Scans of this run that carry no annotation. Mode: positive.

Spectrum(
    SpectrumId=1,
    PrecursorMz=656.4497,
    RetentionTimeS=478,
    peaks={175.1352: 100, 117.0968: 88, 108.0905: 63, 87.0491: 58, 233.1783: 58, 157.1291: 58, 628.4237: 40, 627.4308: 37, 99.0860: 30, 101.1011: 28, 620.9136: 27, 620.4109: 25, 653.4167: 22, 371.2407: 22, 255.1605: 22}
)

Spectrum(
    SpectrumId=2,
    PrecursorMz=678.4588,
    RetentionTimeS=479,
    peaks={117.0949: 100, 175.1366: 50, 108.0904: 46, 103.0428: 36, 649.4332: 34, 87.0494: 33, 233.1758: 25, 405.2092: 25, 115.0823: 20, 637.3795: 20, 389.2531: 20, 157.1283: 18, 99.0855: 18, 133.0904: 18, 649.9335: 18, 579.3361: 17, 650.4449: 15, 151.0889: 14}
)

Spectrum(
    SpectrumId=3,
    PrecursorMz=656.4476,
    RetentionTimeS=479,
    peaks={175.1366: 100, 117.0954: 83, 87.0489: 61, 108.0903: 57, 233.1773: 53, 157.1266: 50, 651.3834: 37, 186.1269: 35, 99.0856: 35, 361.1799: 34, 419.2212: 28, 653.3922: 27, 103.0441: 26, 487.3310: 25, 627.4242: 25, 627.9409: 25, 593.3438: 23, 331.2177: 23}
)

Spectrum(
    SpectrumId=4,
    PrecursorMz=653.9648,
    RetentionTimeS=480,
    peaks={117.0963: 100, 175.1354: 43, 99.0832: 40, 157.1278: 34, 651.3987: 33, 87.0484: 30, 650.4363: 29, 627.4305: 27, 389.2570: 27, 361.1798: 26, 477.2652: 26, 103.0421: 24, 628.4215: 24, 535.3159: 22, 147.0680: 19, 137.1105: 18, 650.9347: 17, 627.9246: 17}
)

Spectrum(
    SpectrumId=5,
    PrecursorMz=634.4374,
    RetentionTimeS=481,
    peaks={108.0893: 100, 175.1362: 97, 117.0939: 78, 99.0856: 62, 157.1269: 61, 87.0493: 60, 605.9140: 47, 605.4111: 40, 233.1763: 39, 137.1100: 39, 631.4531: 35, 632.4582: 31, 607.3676: 27, 103.0430: 24, 447.2935: 22, 375.2034: 21, 549.3304: 21, 433.2491: 20}
)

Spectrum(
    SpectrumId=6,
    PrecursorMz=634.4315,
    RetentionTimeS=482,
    peaks={605.4099: 100, 175.1373: 92, 375.1961: 68, 115.0807: 67, 103.0424: 63, 605.9149: 62, 631.4584: 56, 87.0474: 55, 117.0953: 53, 233.1776: 49, 157.1252: 42, 433.2422: 41, 137.1102: 39, 186.1264: 37, 108.0909: 32, 631.3162: 28, 632.4658: 28, 491.2885: 27}
)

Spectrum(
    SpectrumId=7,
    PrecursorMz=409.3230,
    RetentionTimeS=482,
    peaks={151.0796: 100, 191.1094: 33, 203.1841: 11, 149.0991: 9, 147.1188: 9, 205.1256: 8, 152.0843: 7, 133.1055: 7, 135.1192: 7, 109.1067: 6, 161.1354: 6, 121.1056: 6, 95.0882: 5, 176.0901: 5, 81.0727: 5, 107.0910: 5}
)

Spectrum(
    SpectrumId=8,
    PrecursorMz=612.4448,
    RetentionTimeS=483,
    peaks={609.3453: 100, 108.0900: 91, 87.0492: 84, 610.3386: 69, 175.1364: 67, 99.0849: 64, 157.1244: 58, 233.1794: 57, 117.0979: 53, 131.0766: 36, 610.2917: 34, 576.8921: 26}
)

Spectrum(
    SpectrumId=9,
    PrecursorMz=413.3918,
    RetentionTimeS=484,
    peaks={149.0998: 100, 189.1310: 63, 150.1039: 11, 175.1141: 10, 151.0784: 10, 203.1461: 8, 190.1339: 6}
)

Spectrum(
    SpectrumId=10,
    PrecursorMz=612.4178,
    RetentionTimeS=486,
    peaks={609.3438: 100, 117.0952: 46, 279.2334: 45, 583.3995: 34, 175.1379: 28, 610.3466: 23, 583.9015: 22, 95.0906: 20, 261.2237: 19, 87.0503: 17, 184.0762: 17, 389.2545: 16, 462.2621: 14, 610.6784: 14, 390.2163: 13, 610.4519: 13}
)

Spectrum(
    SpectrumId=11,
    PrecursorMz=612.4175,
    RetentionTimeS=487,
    peaks={609.3445: 100, 335.1689: 84, 140.0712: 78, 485.3669: 60, 175.1387: 49, 334.1653: 49, 389.2549: 44, 583.3900: 43, 584.4051: 38, 610.3418: 34, 583.9051: 32, 279.2352: 31, 333.1571: 27, 389.2159: 27, 99.0853: 26, 117.0596: 25}
)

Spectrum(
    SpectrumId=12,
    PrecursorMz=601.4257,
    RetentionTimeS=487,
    peaks={337.2071: 100, 325.2131: 29, 338.2093: 22, 319.1952: 21, 140.0728: 21, 447.2629: 17, 563.3387: 12, 389.2161: 10, 355.2184: 10, 117.0959: 9, 505.2970: 9, 117.0563: 9, 599.4277: 6, 448.2714: 5, 157.1259: 5, 506.3029: 5, 175.0994: 4}
)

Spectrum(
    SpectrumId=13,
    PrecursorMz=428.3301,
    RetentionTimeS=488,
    peaks={120.0855: 100, 166.0902: 41, 165.0964: 16, 121.0877: 14, 425.3483: 10, 149.0977: 9, 167.0910: 8, 151.0823: 5}
)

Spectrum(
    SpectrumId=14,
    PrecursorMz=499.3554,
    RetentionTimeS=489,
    peaks={497.3580: 100, 497.2827: 61, 483.3457: 39, 482.3372: 27, 481.3382: 25, 337.2127: 21, 486.3345: 18}
)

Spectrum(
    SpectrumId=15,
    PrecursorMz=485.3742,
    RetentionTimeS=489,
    peaks={483.3817: 100, 321.2793: 83, 482.3695: 19, 322.2789: 13, 482.2562: 7, 399.3185: 5}
)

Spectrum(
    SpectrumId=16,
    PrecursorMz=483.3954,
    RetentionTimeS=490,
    peaks={481.3682: 100, 481.2588: 33, 321.2788: 29, 399.3274: 17, 331.2649: 7, 322.2847: 6, 400.3362: 6, 259.1691: 6}
)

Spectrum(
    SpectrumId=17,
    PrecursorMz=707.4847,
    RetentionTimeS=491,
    peaks={117.0956: 100, 115.0793: 48, 184.0764: 40, 233.1792: 39, 99.0854: 39, 175.1353: 38, 108.0905: 31, 87.0518: 28, 389.2571: 28, 705.4187: 26, 103.0423: 24, 637.3830: 24, 405.2180: 22, 695.4283: 21, 678.4470: 21, 579.3448: 20, 157.1224: 20, 447.2976: 19}
)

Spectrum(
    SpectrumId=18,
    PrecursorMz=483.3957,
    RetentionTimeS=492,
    peaks={481.3690: 100, 321.2774: 100, 481.2601: 20, 453.3790: 18, 187.0414: 9, 480.3227: 7}
)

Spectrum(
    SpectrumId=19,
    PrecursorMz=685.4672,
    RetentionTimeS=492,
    peaks={117.0946: 100, 175.1369: 83, 233.1789: 51, 157.1256: 50, 108.0898: 42, 313.2001: 35, 361.1888: 33, 115.0794: 30, 651.3884: 29, 656.9401: 26, 137.1106: 25, 99.0853: 24, 656.4442: 23, 535.3131: 22, 657.4515: 20, 226.0418: 19, 593.3557: 18, 186.1254: 18}
)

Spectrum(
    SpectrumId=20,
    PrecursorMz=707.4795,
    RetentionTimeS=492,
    peaks={117.0952: 100, 108.0910: 61, 184.0754: 57, 99.0839: 49, 157.1081: 44, 186.1288: 37, 347.1744: 36, 389.2515: 36, 233.1786: 36, 704.4301: 36, 87.0490: 35, 157.1279: 35, 175.1345: 35, 695.4156: 32, 447.2991: 29, 137.1101: 26, 678.9642: 26, 405.2090: 25}
)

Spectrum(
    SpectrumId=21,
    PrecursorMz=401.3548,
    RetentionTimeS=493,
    peaks={109.0689: 100, 97.0693: 61, 383.3331: 29, 299.2404: 17, 123.0850: 17, 95.0904: 10, 135.1212: 10, 149.1361: 10, 147.1211: 9, 177.1307: 9, 121.1051: 8, 107.0902: 8, 109.1046: 8, 133.1054: 8, 365.3230: 8, 161.1359: 8, 110.0729: 8, 123.1208: 8}
)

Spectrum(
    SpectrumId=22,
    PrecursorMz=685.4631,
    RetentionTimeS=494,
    peaks={117.0935: 100, 175.1365: 85, 131.0757: 65, 535.3141: 50, 108.0897: 48, 656.4419: 41, 233.1761: 33, 371.2510: 30, 419.2299: 29, 656.9441: 28, 215.1494: 28, 99.0839: 26, 389.2426: 25, 506.3329: 25, 313.2003: 24, 682.4153: 24, 103.0432: 24, 603.4067: 24}
)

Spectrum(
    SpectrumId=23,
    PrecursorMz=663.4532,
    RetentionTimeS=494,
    peaks={117.0936: 100, 175.1366: 66, 157.1246: 60, 87.0487: 47, 661.4715: 47, 433.2466: 43, 634.9293: 37, 634.4270: 36, 137.1113: 36, 108.0916: 35, 133.0918: 33, 317.1564: 32, 103.0425: 31, 542.2573: 30, 99.0849: 29, 549.3248: 27, 371.2322: 24, 635.4437: 23}
)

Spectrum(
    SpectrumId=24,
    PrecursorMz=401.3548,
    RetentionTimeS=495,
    peaks={109.0690: 100, 97.0693: 62, 383.3327: 23, 123.0843: 16, 299.2406: 12, 135.1209: 10, 121.1060: 9, 147.1211: 9, 149.1367: 9, 133.1056: 8, 110.0725: 8, 177.1317: 8, 109.1051: 8, 159.1209: 8, 95.0900: 8, 365.3227: 8, 161.1359: 7, 81.0755: 7}
)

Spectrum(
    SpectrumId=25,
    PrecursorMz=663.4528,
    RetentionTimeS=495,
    peaks={117.0947: 100, 661.4662: 50, 115.0785: 43, 331.2121: 39, 433.2373: 33, 103.0431: 33, 175.1370: 33, 542.2498: 32, 108.0897: 31, 634.4272: 29, 233.1802: 28}
)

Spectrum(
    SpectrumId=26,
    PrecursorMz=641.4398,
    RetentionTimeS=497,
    peaks={612.4165: 100, 108.0888: 82, 542.2456: 80, 505.2995: 79, 117.0945: 77, 175.1374: 70, 543.2557: 70, 612.9235: 70, 581.7185: 53, 582.0527: 51, 99.0855: 49, 117.0621: 48, 313.2001: 46, 639.3974: 41}
)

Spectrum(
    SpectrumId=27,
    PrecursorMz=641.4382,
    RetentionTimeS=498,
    peaks={175.1374: 100, 612.4173: 99, 389.2171: 74, 117.0961: 65, 542.2516: 54, 612.9164: 47, 331.2136: 39, 505.3055: 39, 157.1277: 33, 233.1803: 31, 144.0827: 30, 487.3296: 26, 313.1939: 26, 99.0838: 25, 117.0570: 24}
)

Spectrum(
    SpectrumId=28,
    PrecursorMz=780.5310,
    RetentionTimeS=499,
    peaks={233.1779: 100, 175.1377: 99, 117.0954: 72, 108.0908: 52, 115.0791: 40, 186.1274: 35, 447.2957: 35, 133.0896: 34, 157.1241: 30, 313.1987: 30, 180.0900: 29, 609.3367: 28, 137.1107: 26, 103.0429: 26, 693.9869: 24, 99.0863: 22, 131.0758: 19, 176.1377: 18}
)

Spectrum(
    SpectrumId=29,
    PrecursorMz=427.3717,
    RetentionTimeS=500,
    peaks={165.0952: 100, 166.0995: 16, 149.1017: 13, 177.0967: 12, 163.1157: 10, 205.1250: 10, 191.1118: 10, 203.1083: 9, 219.1427: 5, 175.1156: 5, 187.1189: 4, 69.0754: 4, 93.0749: 4}
)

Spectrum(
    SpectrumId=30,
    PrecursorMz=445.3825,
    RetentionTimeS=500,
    peaks={165.0949: 100, 177.0933: 27, 205.1252: 25, 166.1010: 18, 203.1104: 17, 163.1147: 14, 231.1429: 13, 137.0991: 12, 191.1121: 12, 427.3566: 12, 149.0991: 11, 109.1047: 9, 175.1182: 8, 217.1278: 7, 95.0886: 7, 161.0995: 7, 159.1230: 7, 219.1415: 7}
)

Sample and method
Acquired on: impact
Study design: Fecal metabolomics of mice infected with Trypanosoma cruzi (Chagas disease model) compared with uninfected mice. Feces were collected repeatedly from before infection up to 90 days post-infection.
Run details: run type: pooled QC; method: LC-MS C18 positive ESI, maXis Impact
